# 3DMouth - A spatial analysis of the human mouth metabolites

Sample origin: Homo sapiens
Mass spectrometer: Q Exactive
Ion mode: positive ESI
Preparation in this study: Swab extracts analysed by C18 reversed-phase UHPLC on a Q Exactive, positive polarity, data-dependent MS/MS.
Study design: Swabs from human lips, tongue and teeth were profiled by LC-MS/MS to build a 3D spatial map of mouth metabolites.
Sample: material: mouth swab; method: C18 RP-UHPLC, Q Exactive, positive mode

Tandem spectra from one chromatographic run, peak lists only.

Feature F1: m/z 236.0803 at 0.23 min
111.0454:7 155.0722:31 163.0275:15 169.9327:25 173.0809:13 183.9147:18 201.9225:21 203.9382:21 213.9224:100 214.0891:7 214.9265:8 219.9336:10 231.9334:16 236.0801:37

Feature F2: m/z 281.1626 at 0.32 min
84.9602:3 114.0915:50 115.0949:3 130.1590:4 158.1174:14 172.9522:2 219.0760:2 245.1856:100 246.1890:15 258.9374:4 277.8985:2

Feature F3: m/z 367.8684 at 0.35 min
84.9610:15 132.1028:12 172.9545:23 200.2399:13 202.1819:13 274.9190:8 290.8702:20 308.8756:100 324.8523:17 326.8866:61 330.8634:8 332.8005:27 345.8658:19 358.8716:8

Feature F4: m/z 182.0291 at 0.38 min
113.9639:58 116.9663:14 130.9818:21 131.9741:29 136.0756:20 141.9585:9 144.9973:16 156.9972:8 159.0130:100 159.9690:14 160.0135:12 165.0542:7 172.9521:16 176.9449:8

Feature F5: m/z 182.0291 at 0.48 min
90.9481:5 100.1124:6 113.9639:81 116.9663:15 123.0443:5 130.9818:22 131.9742:40 136.0756:12 141.9585:13 144.9974:14 156.9974:9 159.0130:100 159.9690:18 160.0134:11

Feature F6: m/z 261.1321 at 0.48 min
83.0505:7 86.0970:7 100.0771:5 111.0444:12 114.0929:19 127.0769:4 129.0565:4 132.1019:100 149.0236:7 155.0701:51 156.0758:6 158.1197:6 173.0807:15 261.1356:38

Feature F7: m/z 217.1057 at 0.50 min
83.0497:5 89.0601:4 101.0601:5 111.0443:19 114.0915:2 129.0546:8 155.0701:34 156.0736:3 172.9525:4 173.0807:27 174.0842:3 199.0963:4 200.0428:2 217.1049:100

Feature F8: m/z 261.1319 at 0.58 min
83.0504:4 84.9609:3 111.0443:9 114.0915:9 114.1290:3 127.0768:4 132.1018:31 149.0232:6 155.0701:46 156.0756:4 158.1193:4 173.0807:11 229.0710:3 261.1309:100

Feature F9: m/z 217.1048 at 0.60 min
83.0496:3 89.0602:2 101.0600:2 111.0443:10 127.0754:1 129.0546:4 155.0701:17 156.0736:2 172.9522:1 173.0807:14 174.0842:1 199.0966:2 200.0428:2 217.1046:100

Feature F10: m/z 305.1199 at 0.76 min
84.9215:2 84.9611:2 155.0721:10 173.0824:5 226.0104:3 253.8837:3 260.9925:3 261.0302:4 263.9101:4 279.0402:3 305.1205:100

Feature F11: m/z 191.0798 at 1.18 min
101.0600:21 105.9645:13 111.0442:20 116.9663:51 129.0546:13 139.9820:67 147.0935:20 149.0709:49 155.0703:16 167.9768:100 173.0809:46 175.0526:13 175.0891:14 191.0814:23

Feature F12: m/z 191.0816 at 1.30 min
83.0505:13 101.0600:32 105.9634:16 111.0442:34 116.9663:39 129.0546:22 139.9820:75 149.0709:41 155.0702:27 167.9769:100 168.9780:15 173.0808:72 175.0868:10 191.0817:18

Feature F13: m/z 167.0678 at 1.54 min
80.9463:3 84.9602:55 102.9717:12 115.9715:4 116.9664:34 120.9809:8 123.0932:4 124.0758:6 126.0914:100 127.0754:11 139.9820:26 144.9610:6 149.0709:7 167.0699:13

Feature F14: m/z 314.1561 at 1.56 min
87.0445:4 89.0602:10 102.0916:16 103.0393:13 103.0769:4 106.0654:6 108.0684:5 123.0917:100 123.1183:5 124.0952:9 133.0877:7 149.0728:25 166.0997:7 271.1550:4

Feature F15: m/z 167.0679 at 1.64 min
84.9602:21 102.9706:6 109.0651:3 116.9663:12 120.9807:4 123.0918:2 126.0914:100 127.0754:9 127.0947:3 139.9820:11 144.9608:2 149.0707:3 167.0675:7

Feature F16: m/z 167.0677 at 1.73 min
84.9602:51 102.9706:12 116.9663:31 120.9809:7 122.0601:6 123.0933:9 124.0759:8 126.0914:100 127.0754:8 139.9820:20 146.0612:6 149.0728:14 150.0551:6 167.0696:9

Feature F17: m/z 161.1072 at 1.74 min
80.9456:7 98.9559:2 114.9712:3 115.9701:3 116.9663:21 137.9868:5 138.9859:7 139.9820:51 146.0838:3 161.1072:100

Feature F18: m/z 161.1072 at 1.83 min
80.9456:3 98.9558:1 114.9712:1 115.9702:1 116.9663:9 119.0605:6 125.0599:1 133.0759:1 137.9868:2 138.9858:3 139.9820:19 145.0393:1 146.0836:3 161.1072:100

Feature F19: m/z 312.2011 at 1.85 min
87.0452:4 89.0602:9 101.0600:15 103.0758:9 106.0654:5 108.0697:3 117.0563:4 123.0918:100 133.0858:6 149.0708:29 166.0972:12 267.1439:6 271.1594:3 273.0636:5

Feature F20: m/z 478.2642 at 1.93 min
155.0701:25 173.0827:4 257.0993:100 258.1049:7 341.6630:3 345.4066:3 349.0030:3 350.3525:4 433.2143:20 478.2697:6

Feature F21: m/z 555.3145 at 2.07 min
145.0734:16 189.0658:6 289.1210:6 289.1519:100 290.1547:18

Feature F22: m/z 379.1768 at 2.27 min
114.1292:2 167.9861:1 188.0818:5 189.0857:1 189.1018:1 214.0585:4 233.0716:1 335.1416:1 336.1481:2 361.1713:1 362.1220:11 363.1345:3 379.1791:100

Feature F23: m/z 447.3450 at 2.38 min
89.0608:4 123.0925:7 149.0244:4 149.0727:17 151.0876:4 155.0712:11 167.1200:17 193.0990:6 273.0670:5 301.0589:100 302.0672:18 319.0688:42 329.1078:4 337.9306:5

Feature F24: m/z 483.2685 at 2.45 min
83.0860:20 121.0761:3 123.0917:2 149.0708:13 167.0813:100 168.0849:10 193.0969:3 249.1593:11 250.1627:2

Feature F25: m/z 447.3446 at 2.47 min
123.0930:3 149.0731:4 155.0720:3 182.1903:17 203.0240:3 247.0507:2 255.0562:2 273.0689:4 301.0111:3 301.0591:100 302.0678:3 319.0695:38

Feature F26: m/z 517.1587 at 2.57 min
229.0383:3 273.0641:3 301.0590:100 302.0623:14 303.0634:2 319.0697:32 320.0731:5 451.2504:2

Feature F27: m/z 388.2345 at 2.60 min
95.0163:7 103.0757:100 104.0788:6 109.0317:9 111.0442:6 135.0471:24 147.0470:18 147.1014:45 155.0701:43 173.0808:13 179.0732:6 191.0728:5 217.1068:8 353.1978:5

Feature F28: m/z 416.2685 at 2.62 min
101.0601:10 103.0757:100 104.0790:7 109.0320:7 135.0489:29 147.0472:17 147.1014:50 148.1046:7 155.0702:10 173.0812:9 179.0761:9 235.1030:7 353.1984:9 371.2093:8

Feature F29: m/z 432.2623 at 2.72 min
83.0496:6 95.0163:5 103.0756:62 111.0443:15 135.0471:7 147.0470:12 147.1014:16 155.0701:100 156.0735:7 173.0807:20 179.0732:6 191.0731:7 217.1068:15 389.1798:8

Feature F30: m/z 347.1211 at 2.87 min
89.0609:1 175.0450:1 188.0817:1 232.0688:1 303.1378:1 347.1209:100

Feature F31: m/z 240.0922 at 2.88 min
89.0601:3 131.0729:3 149.0707:1 151.0308:1 158.1539:4 166.0416:5 167.0258:3 168.0573:61 184.0522:12 185.0559:1 186.0677:21 240.0920:100

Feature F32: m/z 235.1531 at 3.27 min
89.0603:9 101.0612:10 103.0757:100 111.0443:24 129.0562:11 147.1018:10 149.0709:12 155.0701:41 173.0808:46 174.0866:10 193.1000:15 213.9229:8 217.1067:46 218.1104:17

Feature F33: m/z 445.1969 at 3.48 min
87.0809:26 89.0601:68 90.0633:5 103.0756:100 104.0789:10 117.0911:8 123.0917:28 131.1066:40 132.1099:6 133.0858:12 147.1014:34 149.0708:11 175.1326:14 177.1119:5

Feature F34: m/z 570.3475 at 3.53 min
83.0496:8 89.0601:35 111.0442:20 129.0546:8 133.0858:17 137.0596:9 155.0701:100 156.0735:19 173.0807:56 174.0840:11 217.1068:28 261.1329:29 305.1589:10 570.3475:33

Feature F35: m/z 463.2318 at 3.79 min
103.0756:4 106.0654:4 108.0685:3 123.0918:67 124.0951:6 149.0708:22 150.0744:2 155.0699:3 167.0813:8 249.0865:3 271.1551:9 297.1347:5 315.1432:3 463.2299:100

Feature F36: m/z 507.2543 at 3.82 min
89.0611:1 103.0757:1 111.0456:1 123.0917:1 133.0872:1 149.0723:1 155.0721:1 167.1175:1 173.0807:1 217.1103:1 451.2556:1 507.2559:100

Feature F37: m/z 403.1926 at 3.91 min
83.0496:8 89.0601:7 103.0756:7 111.0442:16 115.0755:3 127.0754:6 129.0545:7 132.0548:6 133.0858:4 155.0701:100 156.0734:10 187.0962:21 219.0761:4 359.1692:3

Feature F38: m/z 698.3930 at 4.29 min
89.0601:24 111.0442:17 133.0859:11 137.0596:7 155.0701:100 156.0735:15 173.0807:35 217.1068:29 261.1330:13 389.1801:13 433.2058:10 477.2321:8 653.3365:8 698.3947:23

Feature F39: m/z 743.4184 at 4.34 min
83.0497:7 89.0601:27 111.0442:17 133.0858:13 137.0596:8 155.0701:100 156.0735:29 173.0807:37 174.0840:11 217.1068:27 218.1102:10 261.1328:11 389.1801:8 743.4233:8

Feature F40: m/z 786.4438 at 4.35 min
83.0496:8 89.0601:27 111.0442:18 133.0858:12 137.0595:8 155.0701:100 156.0735:13 173.0806:35 199.0962:6 217.1067:24 261.1329:11 389.1799:8 433.2060:6 786.4472:8

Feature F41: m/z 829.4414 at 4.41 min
83.0496:7 89.0601:31 111.0442:17 133.0859:15 137.0596:8 155.0701:100 156.0735:8 173.0807:38 199.0963:6 217.1068:26 261.1328:14 389.1801:9 433.2062:7 477.2325:5

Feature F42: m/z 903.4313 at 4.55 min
83.0496:7 111.0442:20 149.0708:19 155.0701:100 156.0734:10 173.0808:32 193.0970:22 213.1019:9 217.1068:35 259.1074:35 261.1330:11 365.1704:19 433.2064:19 649.3049:8

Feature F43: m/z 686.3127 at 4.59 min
111.0443:16 155.0701:100 156.0735:9 173.0808:38 217.1068:46 219.0762:66 220.0795:10 261.1330:19 281.1128:10 389.1801:22 433.2067:11 477.2327:8 669.2859:21 670.2885:9

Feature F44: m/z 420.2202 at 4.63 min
83.0497:19 111.0443:58 112.0476:23 129.0547:29 155.0702:100 156.0736:64 157.0752:44 173.0808:72 174.0841:51 175.0856:45 217.1069:33 218.1103:34 219.1120:39 347.1594:23

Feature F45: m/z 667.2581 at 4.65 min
89.0602:3 103.0757:5 111.0443:6 155.0701:29 173.0808:11 217.1068:13 219.0763:17 225.0428:6 237.0869:2 261.1331:3 389.1804:5 433.2065:3 493.2155:3 667.2581:100

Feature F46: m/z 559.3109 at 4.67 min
83.0860:6 123.0917:15 149.0709:19 155.0699:2 167.0814:100 168.0849:9 249.1596:2 297.1342:3 315.1446:4 359.1345:35 360.1375:8 441.2128:7 442.2161:2

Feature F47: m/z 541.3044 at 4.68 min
83.0861:7 89.0601:3 103.0757:3 123.0917:16 149.0709:19 155.0701:8 167.0814:100 168.0849:10 173.0808:5 217.1070:4 315.1448:4 359.1346:32 360.1371:7 441.2127:5

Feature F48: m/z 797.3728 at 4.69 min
83.0496:7 111.0443:20 149.0710:7 155.0701:100 156.0735:13 173.0808:29 193.0971:15 213.1021:8 217.1068:23 231.1126:12 259.1074:39 303.1336:10 433.2056:7 797.3691:11

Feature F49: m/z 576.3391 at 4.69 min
83.0861:7 89.0601:4 103.0757:5 123.0917:15 149.0708:18 155.0699:4 167.0814:100 168.0850:9 315.1448:6 359.1345:48 360.1378:12 441.2128:19 442.2158:5 523.2914:5

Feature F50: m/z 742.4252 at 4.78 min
89.0602:27 101.0600:22 111.0443:29 129.0547:16 133.0859:13 155.0701:100 173.0807:69 193.0973:9 217.1068:37 227.1275:9 259.1075:12 261.1329:14 365.1702:9 433.2065:9

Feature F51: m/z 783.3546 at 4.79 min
99.0444:11 111.0443:50 129.0547:17 149.0708:24 155.0701:100 173.0808:54 185.0835:21 193.0970:29 213.1054:12 217.1069:45 259.1074:39 365.1704:25 401.1800:43 617.2803:15

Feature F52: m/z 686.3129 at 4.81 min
111.0443:18 155.0702:100 156.0736:9 173.0808:42 217.1069:47 219.0762:72 220.0795:10 261.1330:21 281.1128:11 325.1391:8 389.1802:25 433.2067:12 435.1751:11 669.2861:17

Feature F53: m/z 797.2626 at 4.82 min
87.0446:6 155.0702:15 163.0276:11 217.1069:5 251.0799:98 252.0830:9 255.0532:5 273.0641:25 291.0752:6 317.0905:7 361.1165:100 362.1200:17 471.1533:21 472.1567:6

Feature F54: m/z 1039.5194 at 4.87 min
89.0606:10 107.0716:6 111.0456:22 123.0819:5 155.0702:100 173.0805:40 217.1068:39 219.0796:50 261.1380:21 281.1176:18 389.1877:6 433.2151:17 434.2202:15 435.1780:6

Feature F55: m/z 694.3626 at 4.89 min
83.0497:5 111.0442:13 127.0769:4 155.0701:100 156.0737:7 173.0807:25 217.1068:36 218.1107:3 389.1803:4 433.2082:4 605.2800:7 649.3058:69 650.3096:14 694.3624:14

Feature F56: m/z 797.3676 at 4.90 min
111.0442:22 149.0708:10 155.0701:100 156.0735:8 173.0807:25 175.0502:8 193.0970:17 213.1019:8 217.1069:21 231.1125:18 259.1074:53 260.1106:8 303.1334:14 797.3686:8

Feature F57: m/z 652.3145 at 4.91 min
83.0496:9 111.0442:21 112.0475:7 127.0753:5 155.0700:100 156.0734:47 157.0750:20 173.0806:22 174.0839:11 175.0859:5 217.1067:22 218.1100:14 219.1119:9 652.3140:7

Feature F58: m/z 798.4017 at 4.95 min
83.0497:7 89.0602:6 111.0443:19 129.0546:5 155.0701:100 156.0735:11 173.0807:32 193.0971:5 217.1068:26 259.1074:12 261.1333:6 389.1801:5 433.2062:5 781.3836:7

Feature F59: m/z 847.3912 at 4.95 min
116.1436:2 200.2371:100 201.2405:4 847.3925:65

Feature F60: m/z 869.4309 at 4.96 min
83.0497:8 89.0601:12 111.0443:19 127.0754:5 129.0547:5 133.0859:5 137.0596:5 155.0701:100 156.0735:9 173.0807:33 217.1068:23 261.1330:7 389.1802:5 433.2066:5

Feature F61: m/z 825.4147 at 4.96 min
83.0497:7 89.0602:10 111.0443:17 127.0754:5 129.0546:5 137.0596:5 155.0701:100 156.0735:9 173.0807:35 199.0963:4 217.1068:27 261.1330:7 389.1802:5 433.2063:5

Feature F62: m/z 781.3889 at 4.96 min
83.0497:8 89.0601:7 111.0442:16 127.0754:5 129.0547:6 137.0596:4 155.0701:100 156.0735:9 173.0807:32 199.0963:4 217.1068:27 261.1329:7 389.1803:5 433.2065:5

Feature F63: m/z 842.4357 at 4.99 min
83.0496:7 89.0601:10 111.0443:17 127.0754:5 137.0596:5 155.0701:100 156.0735:8 173.0807:37 199.0964:4 217.1068:27 261.1329:8 389.1802:5 433.2064:6 825.4106:7

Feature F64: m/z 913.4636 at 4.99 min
83.0497:7 89.0602:15 111.0443:17 127.0754:5 133.0859:7 137.0596:6 155.0701:100 156.0735:9 173.0807:34 199.0964:5 217.1068:28 261.1330:9 389.1798:6 433.2068:6

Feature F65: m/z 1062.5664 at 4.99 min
83.0496:7 89.0601:20 111.0442:18 129.0546:5 133.0858:9 137.0595:8 155.0701:100 156.0734:8 173.0806:34 181.0856:5 199.0962:6 217.1067:24 261.1328:9 433.2061:5

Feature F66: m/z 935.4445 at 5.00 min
155.0723:2 156.0749:1 251.0834:1 935.4446:100

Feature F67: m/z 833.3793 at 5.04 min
83.0496:10 101.0600:6 111.0442:44 123.0805:4 129.0546:17 155.0701:100 156.0735:8 173.0806:43 175.0747:5 217.1067:33 229.1066:12 389.1801:7 433.2063:9 833.3766:22

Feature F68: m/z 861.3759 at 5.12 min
111.0442:24 149.0708:36 155.0701:100 156.0735:9 173.0807:24 175.0865:9 193.0970:29 217.1068:33 219.0761:43 241.0967:9 259.1073:30 303.1333:8 365.1701:29 433.2064:12

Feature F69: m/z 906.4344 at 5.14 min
111.0443:23 149.0709:35 155.0702:100 173.0808:29 175.0867:8 193.0970:32 217.1069:34 219.0763:41 241.0971:9 259.1074:33 365.1706:23 433.2070:12 861.3744:17 862.3771:9

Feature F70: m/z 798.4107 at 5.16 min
83.0496:5 111.0442:14 137.0595:6 155.0701:100 156.0734:10 173.0807:31 217.1068:29 261.1326:15 389.1803:7 433.2061:16 477.2331:6 649.3050:8 693.3319:13 694.3358:6

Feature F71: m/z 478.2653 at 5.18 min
83.0497:7 101.0601:6 111.0443:19 113.0599:10 129.0560:6 155.0700:100 156.0738:11 173.0832:28 208.1015:7 217.1067:25 245.1010:8 389.1814:9 433.2065:52 478.2665:11

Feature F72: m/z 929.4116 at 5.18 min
83.0496:7 111.0442:19 127.0753:5 155.0700:100 156.0734:8 173.0807:29 217.1067:36 219.0760:44 220.0793:5 261.1328:7 281.1125:5 389.1798:5 433.2061:14 649.3052:5

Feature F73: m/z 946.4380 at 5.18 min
83.0496:6 111.0442:18 129.0545:4 155.0700:100 156.0734:8 173.0806:31 217.1067:38 219.0760:45 220.0792:5 261.1327:8 281.1126:7 389.1800:5 433.2060:17 649.3056:6

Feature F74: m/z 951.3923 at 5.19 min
111.0453:1 120.0818:1 149.0725:1 155.0702:4 173.0831:1 217.1102:1 219.0800:1 907.4056:2 908.4283:1 951.3930:100

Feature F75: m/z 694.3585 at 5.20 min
83.0504:7 111.0442:19 127.0753:5 129.0546:6 155.0701:100 156.0735:13 173.0806:27 217.1067:25 261.1329:6 389.1796:4 433.2069:4 649.3055:13 650.3065:5 694.3500:5

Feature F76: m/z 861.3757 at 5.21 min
111.0442:23 149.0708:40 155.0701:100 173.0807:31 175.0865:10 193.0969:31 213.1019:10 217.1068:43 219.0761:46 259.1073:39 261.1329:9 323.1132:10 365.1701:31 433.2061:19

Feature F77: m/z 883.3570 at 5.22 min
83.0497:4 111.0442:11 129.0544:3 155.0701:60 173.0807:21 217.1068:23 219.0761:23 261.1329:5 281.1120:3 389.1803:7 433.2057:7 435.1771:3 605.2816:3 883.3564:100

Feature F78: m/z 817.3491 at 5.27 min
111.0456:19 149.0708:29 155.0701:100 156.0738:9 173.0807:29 175.0865:9 193.1001:34 217.1069:30 219.0762:53 259.1075:20 261.1333:11 321.1445:8 365.1701:12 389.1809:12

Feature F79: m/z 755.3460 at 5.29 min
83.0498:3 89.0601:3 111.0443:7 149.0709:3 155.0701:35 156.0733:3 173.0807:13 193.0995:2 217.1068:15 219.0799:2 261.1330:5 389.1872:2 433.2063:8 755.3447:100

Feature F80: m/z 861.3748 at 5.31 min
111.0456:22 149.0729:41 155.0701:100 173.0808:30 175.0866:11 193.0970:32 217.1067:42 219.0761:46 231.1131:8 259.1075:40 261.1325:8 323.1129:10 365.1702:25 433.2060:21

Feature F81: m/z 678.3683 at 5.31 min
83.0497:7 111.0443:27 129.0547:11 155.0701:100 156.0757:7 173.0807:69 217.1068:43 227.1279:7 389.1803:13 433.2063:9 561.2534:6 633.3110:86 634.3140:18 678.3693:31

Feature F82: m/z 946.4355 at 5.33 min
83.0496:6 111.0442:18 155.0700:100 156.0734:9 173.0806:29 217.1067:37 219.0760:48 220.0792:6 261.1327:9 281.1125:8 325.1389:6 389.1797:5 433.2061:18 649.3057:7

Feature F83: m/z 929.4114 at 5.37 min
83.0496:6 111.0442:19 155.0701:100 156.0734:9 173.0807:27 217.1068:40 219.0761:48 220.0794:6 261.1328:8 281.1127:8 325.1389:7 389.1801:6 433.2063:18 649.3058:6

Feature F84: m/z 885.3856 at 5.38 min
83.0496:7 111.0442:19 155.0701:100 156.0735:8 173.0807:33 217.1068:34 219.0761:47 220.0794:6 261.1328:9 263.1022:5 281.1128:6 325.1390:6 389.1800:11 433.2063:10

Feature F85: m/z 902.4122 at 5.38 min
83.0496:6 111.0442:17 155.0701:100 156.0735:9 173.0807:34 217.1068:37 219.0761:48 220.0795:5 261.1329:11 281.1127:6 325.1387:6 389.1799:12 433.2062:12 435.1745:6

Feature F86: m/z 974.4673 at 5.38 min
83.0496:5 111.0442:20 155.0701:100 156.0735:8 173.0808:31 217.1068:40 219.0762:48 220.0792:6 261.1328:10 281.1130:8 325.1389:6 389.1801:6 433.2063:19 649.3050:8

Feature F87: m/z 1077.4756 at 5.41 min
111.0442:22 149.0708:31 155.0700:100 156.0734:7 173.0807:27 175.0501:8 175.0867:7 193.0969:23 213.1017:10 217.1067:32 219.0760:34 259.1072:31 365.1699:14 433.2062:9

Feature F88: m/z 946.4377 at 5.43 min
83.0496:6 111.0442:19 155.0701:100 156.0734:9 173.0808:29 217.1068:42 219.0761:49 261.1328:10 281.1126:10 325.1389:6 389.1801:5 433.2062:23 435.1736:6 649.3055:10

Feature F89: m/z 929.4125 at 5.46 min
83.0496:7 111.0442:20 129.0546:5 155.0701:100 156.0733:10 173.0807:28 217.1067:36 219.0761:44 220.0793:5 261.1327:8 281.1127:6 389.1796:5 433.2061:14 649.3063:5

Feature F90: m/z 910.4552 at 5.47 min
83.0496:7 111.0442:16 127.0754:4 129.0546:3 155.0701:100 156.0735:11 173.0807:24 199.0962:3 217.1068:23 218.1103:3 261.1329:4 389.1797:5 433.2059:6 865.4050:10

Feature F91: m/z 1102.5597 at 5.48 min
83.0496:7 89.0601:9 111.0442:16 127.0753:5 129.0546:5 137.0595:6 155.0700:100 156.0734:8 173.0806:31 199.0962:5 217.1067:24 261.1328:7 389.1799:5 433.2062:5
